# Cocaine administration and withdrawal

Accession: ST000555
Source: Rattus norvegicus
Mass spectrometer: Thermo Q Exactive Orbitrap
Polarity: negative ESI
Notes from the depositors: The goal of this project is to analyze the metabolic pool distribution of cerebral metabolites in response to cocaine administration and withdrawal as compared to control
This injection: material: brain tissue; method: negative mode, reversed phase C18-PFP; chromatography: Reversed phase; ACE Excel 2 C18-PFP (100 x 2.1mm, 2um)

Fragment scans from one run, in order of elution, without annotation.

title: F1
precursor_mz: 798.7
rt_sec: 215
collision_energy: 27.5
peakList:
  708.6: 5
  750.1: 7
  754.2: 62
  761.1: 15
  765.3: 100
  775.6: 18
  776.3: 4
  783.3: 21
  787.7: 18

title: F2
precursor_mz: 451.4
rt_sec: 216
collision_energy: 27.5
peakList:
  225.1: 100
  226.2: 12
  367.3: 15
  433.3: 57
  434.3: 14

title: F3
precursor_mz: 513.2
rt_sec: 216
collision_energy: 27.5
peakList:
  451.4: 100
  468.3: 5

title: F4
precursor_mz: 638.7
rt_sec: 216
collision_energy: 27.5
peakList:
  516.7: 25
  599.5: 7
  603.3: 100
  604.0: 20
  611.8: 22
  612.5: 22
  617.8: 10
  626.4: 83
  627.1: 8
  629.8: 25

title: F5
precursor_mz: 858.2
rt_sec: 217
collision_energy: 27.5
peakList:
  746.7: 100
  747.7: 22

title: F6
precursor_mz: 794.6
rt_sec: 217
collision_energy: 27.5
peakList:
  742.3: 6
  776.2: 7
  777.2: 10
  785.7: 100
  786.5: 12

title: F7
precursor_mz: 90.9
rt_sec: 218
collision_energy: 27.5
peakList:
  59.0: 4
  71.0: 5
  88.9: 3
  90.9: 100

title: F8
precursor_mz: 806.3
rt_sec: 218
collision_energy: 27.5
peakList:
  742.0: 14
  746.1: 20
  746.7: 10
  750.8: 6
  783.5: 6
  787.6: 5
  790.9: 5
  796.8: 100
  797.8: 18

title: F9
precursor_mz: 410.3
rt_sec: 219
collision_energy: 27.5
peakList:
  128.0: 30
  219.2: 8
  263.1: 60
  264.1: 9
  281.1: 53
  282.1: 8
  348.3: 6
  366.3: 6
  392.3: 100
  393.4: 25

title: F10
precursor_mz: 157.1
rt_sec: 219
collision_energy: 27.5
peakList:
  71.0: 1
  95.0: 1
  111.0: 2
  112.9: 8
  128.1: 1
  129.1: 1
  138.0: 2
  139.0: 3
  157.1: 100

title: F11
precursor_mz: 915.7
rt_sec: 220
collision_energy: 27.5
peakList:
  803.0: 7
  851.3: 5
  871.4: 9
  896.9: 4
  897.7: 19
  898.5: 12
  906.5: 90
  907.1: 100
  907.8: 29

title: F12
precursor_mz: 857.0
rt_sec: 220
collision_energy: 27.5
peakList:
  717.1: 13
  792.6: 11
  793.3: 13
  797.2: 100
  801.7: 23
  843.3: 8
  845.0: 4

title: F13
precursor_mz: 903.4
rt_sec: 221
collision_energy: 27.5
peakList:
  505.4: 38
  562.4: 58
  619.4: 46
  732.4: 28
  754.4: 57
  755.5: 23
  789.4: 38
  790.6: 21
  885.4: 100
  886.5: 56

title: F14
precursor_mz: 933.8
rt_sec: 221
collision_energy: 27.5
peakList:
  591.3: 8
  681.6: 26
  682.5: 9
  701.1: 8
  709.2: 10
  710.1: 100
  711.1: 21
  767.6: 7
  833.5: 8
  924.7: 11

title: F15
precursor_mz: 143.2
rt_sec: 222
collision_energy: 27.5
peakList:
  98.9: 3
  125.0: 1
  143.0: 100

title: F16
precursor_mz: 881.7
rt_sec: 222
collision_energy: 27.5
peakList:
  708.6: 9
  775.9: 6
  792.7: 30
  821.8: 69
  822.5: 11
  826.4: 23
  827.1: 5
  843.7: 20
  848.0: 100
  848.9: 22

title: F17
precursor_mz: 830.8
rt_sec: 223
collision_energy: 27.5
peakList:
  741.9: 14
  742.7: 11
  766.5: 14
  771.1: 100
  771.9: 26
  775.5: 63
  793.0: 9
  797.4: 58
  806.2: 8
  815.6: 9

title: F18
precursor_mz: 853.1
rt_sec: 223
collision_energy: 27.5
peakList:
  709.0: 8
  764.6: 24
  775.3: 9
  776.1: 13
  793.1: 28
  797.8: 31
  815.0: 42
  815.8: 11
  819.4: 100
  820.0: 96

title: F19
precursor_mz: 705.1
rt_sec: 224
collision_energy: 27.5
peakList:
  516.7: 11
  634.1: 4
  652.1: 9
  656.3: 5
  660.8: 12
  661.4: 6
  674.8: 13
  678.3: 100
  679.2: 5

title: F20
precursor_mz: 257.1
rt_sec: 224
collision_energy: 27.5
peakList:
  195.1: 52
  196.2: 5
  239.1: 100
  240.1: 12

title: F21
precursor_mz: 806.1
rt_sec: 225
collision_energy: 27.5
peakList:
  786.2: 19
  790.6: 100
  791.4: 10
  795.1: 6

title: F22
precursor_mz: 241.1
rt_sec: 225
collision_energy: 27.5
peakList:
  198.0: 100
  199.0: 13

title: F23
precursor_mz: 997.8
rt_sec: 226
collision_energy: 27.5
peakList:
  719.4: 18
  745.7: 43
  746.4: 19
  765.0: 18
  765.7: 17
  774.0: 100
  774.7: 85
  897.9: 17
  979.9: 13
  988.6: 23

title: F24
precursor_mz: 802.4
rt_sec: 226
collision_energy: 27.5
peakList:
  757.3: 8
  757.9: 26
  764.3: 8
  768.9: 100
  775.6: 25
  776.4: 6
  779.7: 10
  786.8: 29
  787.4: 6
  791.0: 8

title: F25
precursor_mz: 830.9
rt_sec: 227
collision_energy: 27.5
peakList:
  775.7: 8
  786.4: 85
  793.0: 12
  797.4: 100
  810.9: 7
  815.4: 81
  819.7: 10

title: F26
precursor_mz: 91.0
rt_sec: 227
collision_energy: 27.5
peakList:
  59.0: 5
  71.0: 6
  75.0: 1
  89.0: 3
  90.9: 100

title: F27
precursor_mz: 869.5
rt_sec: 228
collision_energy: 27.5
peakList:
  659.4: 5
  694.5: 4
  738.5: 100
  739.4: 37

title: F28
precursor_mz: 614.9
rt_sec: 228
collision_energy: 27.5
peakList:
  423.5: 7
  570.5: 5
  577.0: 5
  581.6: 100
  599.2: 35
  600.0: 9
  601.4: 5
  603.7: 9

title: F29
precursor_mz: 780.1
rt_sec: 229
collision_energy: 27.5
peakList:
  708.6: 4
  735.3: 15
  736.1: 5
  746.5: 28
  753.2: 10
  760.2: 6
  764.5: 100
  766.4: 5
  768.9: 16

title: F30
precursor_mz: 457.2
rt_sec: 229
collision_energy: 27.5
peakList:
  311.2: 7
  313.2: 18
  343.2: 21
  345.1: 100
  346.2: 24
  375.2: 57
  376.3: 20
  377.1: 90
  378.3: 19
